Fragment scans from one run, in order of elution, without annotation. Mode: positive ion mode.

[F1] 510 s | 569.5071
[227.0502,1.000]|[363.0834,0.761]|[566.6039,0.549]|[302.3028,0.460]|[431.0980,0.434]|[358.1849,0.425]|[419.3659,0.425]|[345.3561,0.416]|[481.2511,0.416]|[372.2300,0.407]

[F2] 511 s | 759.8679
[757.8124,1.000]|[756.8006,0.144]|[225.2394,0.107]|[264.2584,0.102]|[347.3413,0.102]|[691.8285,0.102]|[293.2945,0.096]|[357.0558,0.080]|[553.4775,0.080]|[755.1357,0.079]

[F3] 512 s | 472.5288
[469.3926,1.000]|[309.3468,0.975]|[277.2131,0.810]|[329.7666,0.658]|[213.1746,0.646]|[304.9037,0.646]|[369.2224,0.620]|[461.8461,0.620]|[163.1446,0.608]|[231.1998,0.608]

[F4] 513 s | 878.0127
[226.9518,1.000]|[430.9131,0.971]|[188.9612,0.612]|[433.8300,0.563]|[802.7020,0.534]|[809.4868,0.495]|[446.9073,0.446]|[460.8621,0.437]|[553.2455,0.437]|[608.8656,0.437]

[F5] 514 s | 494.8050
[242.2866,1.000]|[352.9621,0.577]|[153.1670,0.541]|[436.1207,0.506]|[488.0515,0.494]|[492.5500,0.483]|[153.8351,0.471]|[270.3213,0.459]|[302.2485,0.447]|[336.8917,0.447]

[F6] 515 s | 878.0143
[226.9499,1.000]|[873.6459,0.723]|[686.0578,0.699]|[362.2220,0.651]|[242.9220,0.615]|[260.9142,0.615]|[288.9115,0.615]|[652.3862,0.615]|[740.8592,0.566]|[269.9879,0.542]

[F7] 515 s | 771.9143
[728.5510,1.000]|[498.8886,0.824]|[769.4736,0.681]|[352.9062,0.649]|[430.9095,0.637]|[769.5197,0.583]|[630.9005,0.561]|[593.4450,0.549]|[349.2042,0.528]|[634.8685,0.528]

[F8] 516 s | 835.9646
[833.5583,1.000]|[429.2708,0.413]|[477.3640,0.164]|[430.2767,0.090]|[226.9496,0.080]|[681.4080,0.074]|[461.3336,0.069]|[344.7377,0.066]|[770.8552,0.065]|[784.8192,0.060]

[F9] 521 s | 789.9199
[226.9472,1.000]|[780.4946,0.779]|[786.5656,0.769]|[786.5153,0.684]|[214.1439,0.568]|[468.5617,0.558]|[305.9127,0.505]|[521.8586,0.495]|[269.9552,0.484]|[189.0872,0.463]

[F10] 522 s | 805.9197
[803.4987,1.000]|[741.4846,0.892]|[316.1942,0.878]|[803.5401,0.878]|[339.2842,0.689]|[437.1931,0.676]|[656.8909,0.648]|[358.0114,0.635]|[347.2655,0.621]|[315.9289,0.608]

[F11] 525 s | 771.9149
[727.5477,1.000]|[729.5530,0.343]|[226.9482,0.326]|[430.9111,0.309]|[498.8993,0.256]|[728.5559,0.208]|[398.8839,0.152]|[362.9363,0.146]|[305.2026,0.143]|[517.3719,0.140]

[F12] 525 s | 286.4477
[97.0983,1.000]|[199.8575,1.000]|[284.3121,1.000]|[157.1248,0.845]|[263.2234,0.800]

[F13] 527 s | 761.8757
[759.5046,1.000]|[758.4943,0.876]|[226.9506,0.640]|[288.9202,0.640]|[430.9236,0.339]|[560.8677,0.328]|[200.9395,0.290]|[180.9251,0.285]|[624.7583,0.285]|[136.9727,0.274]

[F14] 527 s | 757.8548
[755.4686,1.000]|[185.1531,0.626]|[226.9559,0.399]|[209.1103,0.338]|[134.9981,0.307]|[392.2166,0.301]|[186.1575,0.282]|[288.9250,0.282]|[410.7505,0.276]|[703.4647,0.276]

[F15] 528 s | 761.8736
[759.4952,1.000]|[226.9477,0.650]|[492.8869,0.279]|[288.9231,0.262]|[469.2338,0.242]|[757.4892,0.233]|[693.3945,0.217]|[758.4908,0.217]|[745.4045,0.212]|[240.9104,0.204]

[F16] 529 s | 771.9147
[727.5406,1.000]|[769.4899,0.670]|[728.5478,0.665]|[226.9486,0.524]|[566.9001,0.413]|[729.5447,0.383]|[158.9582,0.369]|[770.3736,0.354]|[430.9011,0.325]|[760.9186,0.320]

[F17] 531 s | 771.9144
[727.5432,1.000]|[498.9002,0.470]|[728.5455,0.208]|[489.3525,0.193]|[226.9478,0.185]|[769.5193,0.167]|[771.9084,0.165]|[768.4967,0.158]|[412.8733,0.147]|[769.4419,0.140]

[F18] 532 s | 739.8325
[725.4997,1.000]|[723.4695,0.816]|[363.2131,0.723]|[737.4562,0.715]|[226.9490,0.672]|[736.5269,0.614]|[726.5120,0.572]|[331.9388,0.521]|[132.1073,0.496]|[200.9502,0.471]

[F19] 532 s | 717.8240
[226.9455,1.000]|[447.9011,0.977]|[648.4673,0.621]|[712.8671,0.563]|[447.0118,0.552]|[580.7928,0.552]|[288.9210,0.540]|[375.2421,0.540]|[444.8622,0.540]|[663.4804,0.529]

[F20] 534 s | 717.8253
[187.1437,1.000]|[242.9246,0.943]|[362.9259,0.914]|[442.8651,0.857]|[330.9174,0.800]|[540.5215,0.729]|[447.4579,0.686]|[226.9508,0.672]|[441.8900,0.657]|[466.2249,0.657]

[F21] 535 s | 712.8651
[185.1526,1.000]|[288.9244,0.750]|[302.2204,0.578]|[571.0945,0.430]|[306.9082,0.398]|[226.9475,0.375]|[440.8783,0.375]|[697.4807,0.375]|[442.3125,0.352]|[220.9283,0.328]

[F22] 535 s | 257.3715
[131.1047,1.000]|[173.1530,0.817]|[174.1513,0.802]|[103.0723,0.775]|[121.0965,0.549]|[139.1092,0.542]|[145.1216,0.521]|[141.9325,0.429]|[187.1684,0.429]|[207.1494,0.429]

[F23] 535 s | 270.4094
[248.7400,1.000]|[174.9873,0.929]|[268.7042,0.768]|[200.9731,0.732]|[205.0755,0.732]|[212.2001,0.714]|[140.0707,0.661]|[237.1509,0.661]|[135.0788,0.625]

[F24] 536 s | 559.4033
[301.2101,1.000]|[302.2137,0.169]|[292.2552,0.126]|[303.2140,0.105]|[555.8347,0.096]|[556.4354,0.090]|[524.3474,0.089]|[556.3743,0.087]|[321.2336,0.076]|[425.9048,0.071]

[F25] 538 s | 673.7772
[515.3188,1.000]|[372.2153,0.554]|[547.8980,0.554]|[671.9635,0.515]|[403.1957,0.505]|[671.1141,0.505]|[402.1895,0.495]|[348.3121,0.485]|[421.2570,0.485]|[430.9584,0.465]

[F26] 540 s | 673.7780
[472.8939,1.000]|[515.3169,0.885]|[405.3160,0.667]|[226.9478,0.654]|[555.2767,0.615]|[564.0793,0.603]|[585.8779,0.590]|[538.7841,0.577]|[117.0912,0.564]|[362.1497,0.564]

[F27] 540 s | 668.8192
[185.1503,1.000]|[246.0728,0.513]|[226.9507,0.369]|[305.9124,0.302]|[268.1044,0.282]|[463.9125,0.251]|[400.8812,0.241]|[383.2635,0.236]|[430.9225,0.236]|[196.0977,0.231]

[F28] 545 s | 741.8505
[739.4752,1.000]|[177.0861,0.428]|[516.3228,0.395]|[663.4861,0.371]|[363.1992,0.363]|[311.3023,0.331]|[730.9373,0.314]|[226.9477,0.307]|[561.3699,0.307]|[313.1376,0.299]

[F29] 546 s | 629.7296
[560.8704,1.000]|[471.2914,0.892]|[288.9191,0.838]|[627.9099,0.838]|[606.6678,0.730]|[366.2698,0.716]|[627.4130,0.676]|[618.2792,0.649]|[185.1555,0.635]|[311.2462,0.635]

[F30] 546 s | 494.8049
[270.3130,1.000]|[492.5562,0.574]|[285.7913,0.565]|[493.2875,0.519]|[337.1656,0.482]|[248.1630,0.454]|[289.9166,0.454]|[360.9240,0.445]|[135.1136,0.426]|[171.1344,0.426]

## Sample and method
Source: Cyanobacteria
Instrument: maXis
Preparation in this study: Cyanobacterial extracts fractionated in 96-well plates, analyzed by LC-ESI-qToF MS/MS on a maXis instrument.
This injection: method: LC-ESI-qToF MS/MS, maXis
Data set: Cyanobacteria
MassIVE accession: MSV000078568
